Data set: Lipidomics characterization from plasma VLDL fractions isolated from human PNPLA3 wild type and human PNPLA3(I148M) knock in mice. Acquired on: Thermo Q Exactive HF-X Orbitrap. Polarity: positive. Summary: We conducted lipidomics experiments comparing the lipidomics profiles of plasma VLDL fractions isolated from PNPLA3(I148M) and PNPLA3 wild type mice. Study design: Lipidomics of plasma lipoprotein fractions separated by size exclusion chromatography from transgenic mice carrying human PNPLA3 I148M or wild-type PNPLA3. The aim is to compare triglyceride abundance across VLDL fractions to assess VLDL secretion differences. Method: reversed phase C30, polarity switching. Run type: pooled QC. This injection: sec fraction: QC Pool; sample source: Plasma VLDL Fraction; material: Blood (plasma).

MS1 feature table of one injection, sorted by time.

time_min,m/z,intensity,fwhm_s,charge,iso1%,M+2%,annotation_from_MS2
4.03,524.371,2.1e7,16,1,30,6,LPC 18:0; C26H54NO7P [M+H]+
5.04,642.209,1.1e7,19,1,56,38,
5.06,656.229,8.1e6,20,1,62,45,
5.06,649.123,4.7e6,19,1,59,48,
5.07,628.194,9.3e7,18,1,59,43,
5.07,633.149,1.9e7,20,1,56,41,
5.07,371.101,1.7e7,16,1,28,17,
5.07,655.205,8.6e6,24,1,25,32,
5.07,445.119,5.7e6,17,1,40,25,
5.07,415.127,5.0e6,18,1,32,20,
5.07,355.069,4.5e6,17,1,27,17,
5.07,223.063,3.1e6,16,1,5,-,
5.07,341.108,1.5e6,17,-,-,-,
5.07,429.088,1.3e6,16,1,34,-,
6.00,413.266,1.2e6,40,-,-,-,
6.14,538.144,8.2e6,16,1,46,31,
6.14,521.118,3.6e6,16,1,46,33,
6.22,723.600,3.0e6,22,1,49,-,
6.22,365.135,1.2e6,69,-,-,-,
6.40,526.431,1.7e6,235,1,32,-,C27H60NO8+
6.40,540.446,1.2e6,205,-,-,-,C28H62NO8+
6.43,452.394,1.1e6,207,-,-,-,C24H54NO6+
6.46,570.457,1.7e6,105,1,34,-,C29H64NO9+
6.46,614.483,1.5e6,51,-,-,-,
6.47,729.223,1.7e7,16,-,-,-,
6.47,707.168,1.7e7,14,1,64,51,
6.47,723.142,4.6e6,13,-,-,-,
6.47,446.120,3.1e6,11,-,-,-,
6.47,355.069,2.7e6,13,1,32,-,
6.47,725.140,2.4e6,13,1,56,-,
6.47,372.101,2.4e6,12,-,-,-,
6.47,447.116,1.8e6,12,1,32,9,
6.47,496.420,1.3e6,204,-,-,-,C26H58NO7+
6.47,702.140,1.2e6,11,1,69,62,
6.47,297.082,1.1e6,11,-,-,-,
6.48,707.208,5.4e6,13,-,-,-,
6.48,731.248,4.0e6,13,-,-,-,
6.49,732.219,2.1e6,17,-,-,-,
6.50,733.244,1.8e6,13,1,51,-,
6.50,584.472,1.2e6,59,-,-,-,
6.50,718.227,4.9e6,14,1,51,23,
6.50,708.207,1.8e6,12,1,28,-,
6.50,767.239,1.5e6,12,-,-,-,
6.51,716.228,1.0e7,14,-,-,-,
6.51,730.223,6.9e6,18,-,-,-,
6.51,731.221,6.2e6,16,-,-,-,
6.51,667.175,1.9e6,11,1,67,-,
6.51,438.378,1.3e6,70,-,-,-,
6.52,702.213,1.7e8,13,1,67,53,
6.52,705.211,3.8e7,13,-,-,-,
6.52,445.119,7.2e6,13,-,-,-,
6.52,724.142,2.7e6,14,-,-,-,
6.52,429.088,2.7e6,12,-,-,-,
6.52,489.145,1.9e6,13,1,42,-,
6.52,711.165,1.7e6,13,-,-,-,
6.52,401.075,1.1e6,12,-,-,-,
6.53,371.101,8.0e6,12,-,-,-,
6.53,415.127,4.8e6,11,1,31,18,
6.53,341.108,2.6e6,12,1,26,14,
6.54,730.246,5.6e6,13,-,-,-,
6.54,706.209,1.7e7,13,-,-,-,
6.54,732.243,3.7e6,14,-,-,-,
6.54,373.097,1.4e6,12,-,-,-,
6.55,658.509,1.3e6,54,-,-,-,
6.56,717.229,6.6e6,14,-,-,-,
6.57,482.405,1.6e6,235,-,-,-,C25H56NO7+
6.68,745.656,1.7e6,21,-,-,-,
6.68,413.266,1.1e6,50,1,29,-,
6.70,701.618,1.4e7,71,1,50,-,
6.70,723.600,4.7e6,22,1,50,-,
6.70,746.679,2.2e6,37,1,53,16,
6.73,703.628,3.0e6,47,1,30,-,
6.74,732.661,1.3e6,33,1,52,15,
6.76,681.650,5.4e6,59,1,50,-,
6.76,580.191,1.1e6,13,1,50,32,
6.83,631.191,1.5e6,13,-,-,-,
6.88,630.190,2.7e6,13,-,-,-,
7.11,552.196,1.4e6,13,-,-,-,
7.12,594.207,1.8e6,15,1,53,-,
7.15,640.194,1.2e6,17,1,57,-,
7.17,612.163,4.0e7,16,1,57,-,
7.17,615.161,6.4e6,16,1,39,13,
7.17,341.108,1.8e6,17,1,25,12,
7.18,626.178,1.5e6,13,1,53,34,
7.19,614.161,1.6e7,16,-,-,-,
7.25,595.136,1.5e6,14,-,-,-,
7.41,680.280,1.3e6,13,1,60,40,
7.51,807.262,1.5e6,17,-,-,-,
7.54,785.183,1.8e6,16,-,-,-,
7.55,797.160,3.4e6,15,1,73,73,
7.56,781.186,1.3e7,16,1,71,59,
7.56,806.258,3.4e6,6,-,-,-,
7.57,776.232,1.4e8,14,1,72,62,
7.57,803.242,1.9e7,18,1,65,50,
7.57,790.247,9.2e6,15,1,74,54,
7.57,371.101,3.5e6,14,1,30,-,
7.57,741.194,1.9e6,13,1,69,54,
7.57,355.069,1.5e6,13,-,-,-,
7.57,842.259,1.5e6,14,1,79,-,
7.57,800.158,1.3e6,13,1,58,-,
7.58,415.127,2.3e6,14,-,-,-,
7.58,445.119,2.3e6,14,-,-,-,
7.58,341.108,1.8e6,14,1,23,14,
7.62,841.258,1.8e6,14,-,-,-,
7.68,686.181,1.5e6,14,1,69,-,
7.68,674.178,1.2e6,15,1,69,46,
7.88,682.241,1.2e6,15,-,-,-,
8.03,704.209,2.4e6,14,1,61,46,
8.03,261.109,2.1e6,57,-,-,-,
8.28,668.226,1.3e6,17,-,-,-,
8.31,700.197,1.3e6,14,1,62,40,
8.33,686.182,3.8e7,16,1,65,51,
8.45,626.215,3.4e6,15,1,62,41,
8.64,850.250,1.2e8,15,1,80,69,
8.64,877.261,1.6e7,18,-,-,-,
8.64,855.204,7.9e6,16,-,-,-,
8.64,858.204,2.9e6,16,-,-,-,
8.64,856.246,2.8e6,15,-,-,-,
8.64,916.277,2.0e6,15,-,-,-,
8.64,371.101,1.6e6,35,-,-,-,
8.64,415.127,1.4e6,19,1,37,22,
8.64,445.119,1.2e6,17,-,-,-,
8.64,882.263,1.1e6,18,-,-,-,
8.65,872.180,1.7e6,15,-,-,-,
8.65,754.298,1.2e6,15,1,67,50,
8.69,855.247,7.9e6,15,-,-,-,
8.69,850.289,1.4e6,8,-,-,-,
8.69,864.265,7.1e6,17,-,-,-,
8.69,871.179,2.2e6,16,-,-,-,
8.69,873.178,1.7e6,15,1,54,-,
8.69,815.213,1.3e6,14,-,-,-,
8.72,854.247,2.2e7,15,-,-,-,
8.72,865.266,5.8e6,16,1,78,43,
8.72,852.288,1.3e6,5,1,41,-,
8.72,878.260,1.3e7,18,1,81,41,
8.72,915.276,2.3e6,16,-,-,-,
8.72,917.275,1.6e6,16,1,63,-,
8.73,856.205,6.4e6,16,-,-,-,
8.73,857.204,5.7e6,16,-,-,-,
8.74,859.202,1.6e6,16,-,-,-,
8.90,760.200,1.3e6,17,-,-,-,
8.94,657.592,2.1e6,56,-,-,-,
9.22,756.260,1.3e6,17,1,71,-,
9.29,778.227,1.6e6,17,-,-,-,
9.33,701.563,1.1e6,21,1,40,-,
9.45,337.104,1.9e6,58,-,-,-,
9.45,804.553,1.1e6,19,1,53,29,PC 38:7; C46H78NO8P [M+H]+
9.51,760.200,1.8e7,20,1,70,57,
9.71,536.165,1.4e7,17,1,51,33,
9.72,701.234,2.1e6,16,-,-,-,
9.72,830.568,1.6e6,18,-,-,-,
9.77,954.279,5.8e6,18,-,-,-,
9.77,700.233,3.0e6,17,-,-,-,
9.78,932.221,2.0e6,17,-,-,-,
9.81,952.280,1.1e7,18,-,-,-,
9.81,929.222,4.0e6,17,1,83,90,
9.81,956.283,1.6e6,18,-,-,-,
9.81,702.233,1.5e6,16,-,-,-,
9.81,933.220,1.1e6,16,-,-,-,
9.83,951.279,1.2e7,18,-,-,-,
9.83,955.283,2.7e6,18,-,-,-,
9.83,945.198,1.3e6,16,-,-,-,
9.83,371.100,1.1e6,19,-,-,-,
9.84,924.269,8.8e7,17,1,85,78,
9.84,953.277,9.2e6,18,-,-,-,
9.84,989.295,2.3e6,17,1,85,78,
9.85,938.284,5.6e6,17,-,-,-,
9.87,939.285,5.1e6,17,1,91,47,
9.92,966.287,1.1e6,23,-,-,-,
10.05,756.553,4.7e6,22,1,49,13,PC 34:3; C42H78NO8P [M+H]+
10.09,806.569,3.7e6,20,-,-,-,PC 38:6; C46H80NO8P [M+H]+
10.12,807.572,1.9e6,21,1,31,7,
10.23,780.553,1.6e6,22,-,-,-,PC 36:5; C44H78NO8P [M+H]+
10.36,783.572,2.3e6,20,-,-,-,
10.42,782.569,4.7e6,20,-,-,-,
10.48,830.279,1.3e6,17,1,81,61,
10.49,759.587,4.2e6,19,1,44,12,
10.49,571.550,1.6e6,19,1,22,-,
10.52,570.547,4.3e6,19,-,-,-,
10.58,729.661,3.9e6,31,-,-,-,
10.66,707.605,1.1e7,24,1,47,-,
10.66,717.669,1.5e6,33,-,-,-,
10.66,688.636,1.3e6,27,1,25,-,
10.67,743.676,1.2e6,26,-,-,-,
10.70,838.216,1.5e6,23,-,-,-,
10.71,716.665,2.9e6,34,-,-,-,
10.73,781.692,2.2e6,44,-,-,-,
10.74,836.217,5.7e6,22,1,58,-,
10.74,709.612,1.3e6,24,-,-,-,
10.75,834.219,8.7e6,22,-,-,-,
10.77,730.684,4.4e6,34,-,-,-,
10.77,835.219,6.7e6,23,-,-,-,
10.77,687.631,4.2e6,39,-,-,-,
10.77,767.676,1.9e6,34,1,55,-,
10.77,782.695,1.3e6,34,1,30,-,
10.77,744.553,1.1e6,21,1,48,-,C41H79NO8P+
10.79,731.686,2.4e6,34,1,25,-,
10.79,668.616,1.4e6,35,-,-,-,
10.80,756.553,3.0e6,24,-,-,-,PC 34:3; C42H78NO8P [M+H]+
10.83,757.556,1.3e6,24,-,-,-,
10.83,377.398,1.1e6,20,-,-,-,
10.84,685.623,2.9e7,39,1,47,-,
10.84,667.613,3.0e6,39,-,-,-,
10.84,703.574,2.0e7,15,1,44,11,
10.84,665.655,6.8e6,37,1,51,-,
10.86,770.569,1.1e6,17,1,53,-,C43H81NO8P+
10.88,702.650,4.5e6,38,-,-,-,
10.88,376.395,3.4e6,21,-,-,-,
10.90,1077.330,1.2e6,18,-,-,-,
10.91,828.550,5.3e6,18,1,58,-,
10.91,1004.241,1.5e6,19,-,-,-,
10.91,999.288,5.7e7,17,1,92,57,
10.91,1027.298,5.4e6,18,-,-,-,
10.91,703.654,2.3e6,35,-,-,-,
10.91,760.628,1.9e6,19,-,-,-,
10.91,1063.314,1.8e6,18,-,-,-,
10.91,1006.236,1.4e6,17,-,-,-,
10.92,806.568,1.9e8,18,1,50,15,C46H81NO8P+
10.92,738.646,6.8e7,20,1,44,12,
10.92,737.639,3.4e6,19,-,-,-,
10.92,1029.305,2.3e6,17,1,54,31,
10.93,1064.315,2.0e6,18,-,-,-,
10.94,998.288,5.9e7,17,-,-,-,
10.95,1015.302,1.8e6,16,-,-,-,
10.95,1025.298,5.9e6,19,-,-,-,
10.96,1012.303,3.6e6,16,-,-,-,
10.96,741.655,1.6e6,17,-,-,-,
10.97,1066.313,1.3e6,16,-,-,-,
10.98,1078.330,1.3e6,18,1,90,59,
10.98,1026.301,5.9e6,18,-,-,-,
10.98,1028.304,3.7e6,18,-,-,-,
10.98,1004.292,3.2e6,15,-,-,-,
10.98,1005.234,1.8e6,18,-,-,-,
10.98,415.127,1.4e6,17,1,41,-,
10.99,832.584,2.0e7,17,-,-,-,C48H82NO8P [M+H]+
10.99,1013.304,3.0e6,16,1,87,-,
10.99,1065.313,2.3e6,18,-,-,-,
11.03,833.587,1.1e7,17,1,32,-,
11.05,610.183,1.8e8,18,1,57,41,
11.05,1003.240,1.4e6,19,-,-,-,
11.05,1041.302,1.2e6,17,1,80,53,
11.06,764.521,5.5e6,16,1,50,15,C43H75NO8P+
11.06,369.351,5.0e6,21,1,31,-,C27H45+
11.10,613.181,2.9e7,17,1,38,13,
11.10,774.252,2.6e6,17,-,-,-,
11.10,610.242,1.2e6,18,1,56,-,
11.11,732.553,3.7e6,20,-,-,-,
11.11,776.252,1.5e6,15,1,49,-,
11.11,610.137,1.2e6,16,1,61,-,
11.12,746.677,1.3e6,45,-,-,-,
11.12,790.537,1.1e6,12,-,-,-,
11.13,733.556,1.5e6,24,1,27,-,
11.15,775.253,2.0e6,17,-,-,-,
11.18,904.590,6.0e6,22,1,49,17,
11.18,627.534,2.8e6,21,-,-,-,
11.25,628.537,1.1e6,22,-,-,-,
11.32,782.568,1.4e8,22,1,49,-,
11.36,887.563,1.3e6,20,-,-,-,
11.37,804.550,6.8e6,16,1,47,-,
11.40,808.584,2.6e7,20,-,-,-,
11.43,809.587,1.3e7,20,-,-,-,
11.43,830.566,1.3e6,16,-,-,-,
11.45,810.590,3.8e6,20,1,23,-,
11.49,780.550,1.4e7,16,1,50,-,
11.49,761.577,6.8e6,20,1,17,-,
11.49,758.487,1.6e6,12,1,45,-,
11.52,758.568,2.8e8,21,1,46,12,C42H81NO8P+
11.56,759.636,1.1e6,19,-,-,-,
11.57,758.505,1.2e6,4,-,-,-,
11.62,784.581,2.8e7,52,1,48,13,
11.62,664.456,5.0e6,29,-,-,-,
11.64,680.479,6.9e6,29,1,46,-,
11.64,665.460,1.3e6,27,-,-,-,
11.66,663.453,1.1e7,30,-,-,-,
11.66,759.524,4.6e6,34,1,55,-,
11.66,708.513,3.3e6,24,1,52,15,
11.66,685.435,2.9e6,28,1,54,-,
11.66,707.490,1.8e6,25,-,-,-,
11.66,746.509,1.2e6,20,1,57,-,
11.68,723.508,1.8e6,27,1,51,17,
11.69,694.495,2.2e6,23,1,47,-,
11.69,745.506,2.0e6,26,-,-,-,
11.69,773.537,1.3e6,29,-,-,-,
11.70,670.186,1.6e6,17,1,67,-,
11.76,820.584,1.4e6,23,1,54,-,C47H83NO8P+
11.77,748.527,1.3e6,18,-,-,-,
11.86,911.236,1.9e6,22,-,-,-,
11.88,753.612,2.2e8,20,1,45,11,
11.88,752.606,1.4e7,20,-,-,-,
11.88,775.594,9.5e6,18,1,43,12,
11.88,908.237,4.5e6,22,1,88,-,
11.91,910.237,3.4e6,23,-,-,-,
11.92,756.621,5.1e6,20,1,15,-,
11.94,753.531,1.5e6,18,1,49,-,
11.95,912.234,1.1e6,20,-,-,-,
11.99,712.569,1.3e6,17,-,-,-,
12.00,1086.321,1.8e6,17,1,97,93,
12.01,810.599,2.7e6,20,1,50,-,PC 38:4; C46H84NO8P [M+H]+
12.01,792.589,1.5e6,21,1,44,-,PC O-38:6; C46H82NO7P [M+H]+
12.01,766.573,1.2e6,18,-,-,-,PC O-36:5; C44H80NO7P [M+H]+
12.01,746.567,1.2e6,24,1,40,-,
12.02,1073.307,4.3e7,17,-,-,-,
12.02,1077.308,6.8e6,16,-,-,-,
12.02,711.565,2.9e6,17,-,-,-,
12.02,1138.333,1.6e6,17,-,-,-,
12.05,1152.348,1.2e6,17,-,-,-,
12.06,1074.305,4.3e7,16,1,64,37,
12.06,1072.306,4.3e7,17,-,-,-,
12.06,1102.322,2.8e6,17,-,-,-,
12.06,1078.312,2.6e6,16,-,-,-,
12.06,1139.332,1.3e6,17,-,-,-,
12.08,1080.254,1.1e6,15,1,63,36,
12.09,1103.322,1.8e6,18,1,51,29,
12.09,1078.254,1.1e6,16,-,-,-,
12.10,1151.348,1.1e6,16,-,-,-,
12.10,1099.317,3.4e6,17,-,-,-,
12.10,1137.332,1.7e6,17,-,-,-,
12.11,1100.321,4.2e6,17,1,97,-,
12.11,796.585,1.9e6,23,-,-,-,C45H83NO8P+
12.11,1079.258,1.6e6,17,-,-,-,
12.11,1089.321,1.1e6,16,-,-,-,
12.14,679.018,1.7e6,2,-,-,-,
12.14,690.457,1.1e6,3,-,-,-,
12.18,684.257,3.3e6,18,-,-,-,
12.18,745.655,1.7e6,189,-,-,-,
12.21,670.179,1.1e6,18,-,-,-,
12.22,684.271,4.2e6,18,1,62,47,
12.22,711.212,3.4e6,16,-,-,-,
12.22,750.230,1.5e6,16,-,-,-,
12.25,740.263,1.2e6,11,1,62,-,
12.25,698.217,6.6e6,16,1,59,47,
12.25,684.133,3.9e6,18,-,-,-,
12.25,749.227,2.3e6,16,-,-,-,
12.26,688.198,5.3e7,18,1,33,10,
12.26,713.238,3.2e6,16,-,-,-,
12.26,684.291,1.3e6,17,1,70,-,
12.27,214.258,1.3e6,8,-,-,-,
12.27,680.007,1.1e6,8,-,-,-,
12.29,684.202,5.4e8,18,1,65,52,
12.29,687.200,1.2e8,18,-,-,-,
12.29,685.133,2.5e6,18,-,-,-,
12.29,714.234,2.5e6,16,1,53,27,
12.29,685.258,2.2e6,17,1,61,-,
12.29,686.131,2.0e6,18,1,44,-,
12.29,429.088,1.4e6,16,-,-,-,
12.29,489.145,1.1e6,16,-,-,-,
12.30,712.237,4.7e6,16,-,-,-,
12.30,850.269,1.4e6,16,-,-,-,
12.30,751.228,1.3e6,16,1,41,-,
12.30,713.208,1.1e6,13,-,-,-,
12.32,669.177,1.9e6,17,-,-,-,
12.32,689.447,1.6e6,2,-,-,-,
12.32,679.017,1.5e6,3,-,-,-,
12.32,684.113,1.2e6,18,-,-,-,
12.33,848.271,2.2e6,17,-,-,-,
12.33,713.655,1.5e6,24,-,-,-,
12.34,271.151,1.4e6,56,-,-,-,
12.37,217.104,1.4e6,38,-,-,-,
12.39,849.271,1.7e6,17,-,-,-,
12.39,773.587,1.3e6,21,-,-,-,
12.39,261.109,1.4e6,51,-,-,-,
12.41,337.104,1.7e6,50,-,-,-,
12.44,768.589,2.1e6,19,1,50,-,PC O-36:4; C44H82NO7P [M+H]+
12.47,772.584,2.5e6,22,-,-,-,C43H83NO8P+
12.47,794.605,2.0e6,20,1,48,-,PC O-38:5; C46H84NO7P [M+H]+
12.70,836.606,4.4e6,24,-,-,-,
12.72,834.600,2.7e7,22,1,53,-,PC 40:6; C48H84NO8P [M+H]+
12.74,746.678,1.2e6,48,-,-,-,
12.75,734.569,6.7e6,23,1,49,12,
12.78,797.686,1.3e6,33,1,60,-,
12.84,782.566,2.4e6,20,-,-,-,C42H82NNaO8P+
12.87,783.570,1.2e6,18,-,-,-,
12.88,760.584,7.9e7,22,1,49,13,PC 34:1; C42H82NO8P [M+H]+
12.98,982.256,2.6e6,22,-,-,-,
13.01,983.257,2.6e6,21,1,89,-,
13.01,1173.336,2.0e6,16,-,-,-,
13.03,1152.329,2.6e6,15,-,-,-,
13.03,1212.352,1.3e6,17,-,-,-,
13.03,1177.342,1.2e6,17,-,-,-,
13.04,985.255,1.4e6,22,-,-,-,
13.05,744.205,1.6e6,18,1,69,57,
13.05,1225.367,1.1e6,17,-,-,-,
13.06,1005.855,1.0e7,21,-,-,-,
13.06,1027.911,2.8e6,23,-,-,-,
13.06,1174.339,2.5e6,17,1,100,-,
13.06,1007.862,2.5e6,20,-,-,-,
13.06,1080.946,1.5e6,25,-,-,-,
13.06,1146.325,2.8e7,16,1,109,-,
13.07,832.581,1.8e6,24,-,-,-,
13.07,1213.351,1.2e6,17,1,70,51,
13.08,1000.900,2.4e6,23,1,68,30,
13.08,1226.368,1.3e6,17,1,100,-,
13.10,1028.926,3.5e6,23,-,-,-,
13.12,810.599,7.0e7,23,1,52,16,PC 38:4; C46H84NO8P [M+H]+
13.12,983.874,2.9e7,21,1,68,28,
13.12,1006.859,7.2e6,20,-,-,-,
13.12,963.905,5.8e6,20,1,60,20,
13.12,1029.933,2.2e6,24,1,43,-,
13.12,1079.942,1.9e6,26,-,-,-,
13.12,1065.926,1.2e6,25,1,90,-,
